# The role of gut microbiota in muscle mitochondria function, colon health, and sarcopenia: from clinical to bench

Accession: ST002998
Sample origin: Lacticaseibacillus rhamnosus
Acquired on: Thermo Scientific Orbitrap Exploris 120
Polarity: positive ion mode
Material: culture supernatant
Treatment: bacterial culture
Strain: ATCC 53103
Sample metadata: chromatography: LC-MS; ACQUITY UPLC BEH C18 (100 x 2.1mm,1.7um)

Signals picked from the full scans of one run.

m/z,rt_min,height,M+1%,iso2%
984.6,1.26,7.5e5,-,-
808.5,1.26,7.1e5,-,-
939.6,1.26,6.9e5,-,-
156.1,1.26,6.2e5,-,-
921.3,1.26,6.1e5,-,-
852.5,1.26,6.1e5,-,-
936.1,1.27,2.1e6,-,-
923.1,1.27,2.1e6,-,-
400.2,1.27,1.8e6,-,-
688.8,1.27,1.4e6,-,-
126.1,1.27,1.3e6,-,-
902.6,1.27,8.2e5,-,-
653.4,1.27,5.1e5,-,-
685.1,1.27,4.9e5,-,-
478.8,1.28,1.8e6,-,-
688.4,1.28,1.4e6,-,-
656.8,1.28,1.2e6,-,-
698.5,1.28,5.1e5,-,-
960.1,1.29,3.4e6,-,-
233.1,1.29,2.9e6,13,-
644.4,1.29,1.8e6,-,-
851.5,1.29,1.2e6,-,-
615.4,1.29,6.3e5,-,-
172.1,1.29,6.0e5,-,-
282.1,1.29,5.1e5,-,-
300.1,1.30,1.5e6,-,-
261.1,1.30,1.1e6,-,-
968.6,1.30,8.9e5,-,-
844.5,1.30,6.2e5,-,-
295.1,1.30,5.2e5,-,-
755.0,1.30,5.1e5,-,-
953.1,1.30,5.1e5,-,-
598.1,1.31,6.0e5,-,-
278.1,1.32,5.4e6,17,-
191.2,1.32,3.1e6,13,-
391.2,1.32,7.7e5,-,-
895.6,1.32,5.9e5,-,-
313.1,1.32,5.7e5,-,-
684.4,1.32,5.1e5,-,-
957.6,1.33,6.5e6,-,-
